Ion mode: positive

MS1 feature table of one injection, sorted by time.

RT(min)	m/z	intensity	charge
13.68	540.202	1.8e1	-
13.68	506.269	1.5e1	-
13.68	100.962	9.9e0	-
13.69	790.584	7.1e0	-
13.70	114.015	1.1e1	-
13.71	141.001	2.8e1	-
13.71	101.070	1.6e1	-
13.71	467.287	9.5e0	-
13.73	125.968	8.7e0	-
13.74	112.965	7.1e0	-
13.74	149.035	7.1e0	-
13.75	578.190	1.5e1	-
13.76	101.010	2.0e1	-
13.76	101.509	1.3e1	-
13.76	542.195	1.2e1	-
13.77	483.275	3.6e1	-
13.77	145.957	2.9e1	-
13.77	158.971	1.6e1	-
13.77	271.095	1.5e1	-
13.78	110.019	2.2e1	-
13.78	102.132	1.1e1	-
13.78	130.969	9.1e0	-
13.78	422.388	6.1e0	-
13.79	337.282	2.0e1	-
13.80	113.017	3.6e1	-
13.80	536.194	1.3e1	-
13.80	658.517	9.1e0	-
13.80	144.994	9.1e0	-
13.81	270.603	1.0e1	-
13.81	137.971	1.0e1	-
13.81	124.972	9.1e0	-
13.82	526.439	1.3e1	-
13.83	483.282	4.6e1	-
13.83	113.962	1.3e1	-
13.83	286.913	1.0e1	-
13.83	505.251	4.1e1	-
13.85	154.978	1.5e1	-
13.86	241.891	2.1e1	-
13.86	157.000	9.1e0	-
13.86	378.364	7.1e0	-
13.86	102.093	6.9e0	-
13.87	113.967	2.7e1	-
13.87	117.968	1.0e1	-
13.87	965.506	9.1e0	-
13.89	178.999	7.1e0	-
13.89	578.202	9.1e0	-
13.90	505.262	4.6e1	-
13.90	484.282	1.3e1	-
13.92	492.448	8.1e0	-
13.93	100.016	2.1e1	-
13.93	117.963	1.2e1	-
13.94	128.954	9.0e0	-
13.94	408.360	7.1e0	-
13.94	450.393	6.1e0	-
13.94	570.471	9.5e0	-
13.96	566.586	9.5e0	-
13.97	540.201	1.2e1	-
13.97	571.479	6.1e0	-
13.98	243.892	4.2e1	-
13.98	138.985	1.1e1	-
13.98	608.606	6.1e0	-
13.99	110.019	1.8e1	-
13.99	102.131	1.2e1	-
13.99	100.963	7.9e0	-
14.00	140.998	4.2e1	-
14.00	102.127	8.1e0	-
14.00	465.274	4.2e1	-
14.00	215.892	7.1e0	-
14.01	114.020	1.5e1	-
14.02	117.964	1.2e1	-
14.02	156.996	1.0e1	-
14.03	110.023	2.0e1	-
14.03	746.590	1.1e1	-
14.05	101.509	1.7e1	-
14.05	466.435	1.6e1	-
14.05	149.032	8.1e0	-
14.05	256.919	1.7e1	-
14.06	158.960	1.4e1	-
14.06	790.604	1.3e1	-
14.08	186.984	3.4e1	-
14.08	165.997	1.9e1	-
14.08	466.272	7.8e0	-
14.08	658.643	6.1e0	-
14.09	141.000	4.7e1	-
14.10	112.520	3.4e1	-
14.10	313.915	1.0e1	-
14.11	101.506	1.1e1	-
14.11	185.983	6.1e0	-
14.11	632.624	6.1e0	-
14.11	566.591	6.1e0	-
14.11	102.133	1.1e1	-
14.11	178.993	9.0e0	-
14.11	161.971	7.1e0	-
14.12	619.429	6.1e0	-
14.14	110.020	2.2e1	-
14.15	165.993	1.1e1	-
14.15	476.423	7.1e0	-
14.15	512.528	6.1e0	-
14.16	243.888	4.8e1	-
14.16	223.996	2.9e1	-
14.16	729.500	9.1e0	-
14.17	674.656	9.1e0	-
14.18	142.992	2.0e1	-
14.18	548.524	9.1e0	-
14.18	179.001	6.1e0	-
14.19	284.918	2.5e1	-
14.19	279.242	2.5e1	-
14.20	490.450	1.0e1	-
14.20	185.992	7.1e0	-
14.21	241.888	2.3e1	-
14.21	165.993	1.1e1	-
14.21	286.911	1.0e1	-
14.21	536.517	8.1e0	-
14.22	686.551	8.1e0	-
14.22	140.957	8.3e0	-
14.22	575.386	6.1e0	-
14.22	576.544	6.1e0	-
14.23	540.560	7.1e0	-
14.24	531.415	2.7e1	-
14.24	138.979	2.0e1	-
14.24	526.434	1.6e1	-
14.24	384.206	9.1e0	-
14.24	338.345	9.1e0	-
14.24	518.460	7.1e0	-
14.25	711.476	1.3e1	-
14.25	117.963	1.0e1	-
14.26	114.020	8.1e0	-
14.27	101.073	2.8e1	-
14.27	452.410	1.1e1	-
14.27	160.993	7.1e0	-
14.27	337.284	6.1e0	-
14.27	145.960	3.1e1	-
14.29	140.996	4.2e1	-
14.29	524.534	1.2e1	-
14.29	101.968	6.1e0	-
14.30	182.966	3.8e1	-
14.31	492.473	9.1e0	-
14.32	590.563	1.6e1	-
14.32	464.424	8.1e0	-
14.33	243.892	4.8e1	-
14.33	186.982	2.7e1	-
14.33	534.507	1.5e1	-
14.33	102.128	1.4e1	-
14.33	377.334	6.1e0	-
14.34	100.010	2.0e1	-
14.34	468.458	1.3e1	-
14.34	478.448	1.2e1	-
14.35	186.985	4.0e1	-
14.35	144.981	1.4e1	-
14.35	570.488	1.0e1	-
14.35	147.950	8.1e0	-
14.35	438.386	6.1e0	-
14.36	285.914	1.1e1	-
14.37	115.967	3.2e1	-
14.37	355.280	8.1e0	-
14.37	112.090	7.1e0	-
14.38	660.664	7.1e0	-
14.39	101.071	2.0e1	-
14.39	137.966	1.0e1	-
14.40	141.987	3.9e1	-
14.40	538.537	1.6e1	-
14.41	608.615	1.6e1	-
14.41	494.472	1.4e1	1
14.42	256.922	1.8e1	-
14.42	580.592	1.4e1	-
14.42	138.987	1.2e1	-
14.42	504.470	6.1e0	-
14.43	115.970	2.3e1	-
14.43	377.331	6.9e0	-
14.43	447.250	3.0e1	-
14.43	101.511	1.6e1	-
14.43	658.636	5.8e0	-
14.44	101.074	3.0e1	-
14.44	620.610	1.6e1	-
14.44	594.610	1.2e1	-
14.45	182.968	3.6e1	-
14.45	110.018	1.7e1	-
14.45	554.578	1.1e1	-
14.45	553.558	8.1e0	-
14.46	114.018	1.2e1	-
14.46	588.563	1.1e1	-
14.47	466.454	1.4e1	-
14.47	536.521	1.1e1	-
14.47	154.967	9.1e0	-
14.47	540.556	9.1e0	-
14.48	506.475	1.0e1	-
14.49	634.637	1.1e1	-
14.49	480.463	1.8e1	-
14.49	113.969	1.4e1	-
14.49	391.289	7.1e0	-
14.49	676.700	6.1e0	-
14.51	596.616	7.1e0	-
14.52	467.263	1.4e1	-
14.52	518.480	1.3e1	-
14.52	102.127	8.8e0	-
14.52	650.695	8.7e0	-
14.52	652.652	7.1e0	-
14.53	101.012	1.4e1	-
14.53	526.551	6.1e0	-
14.54	568.588	1.8e1	-
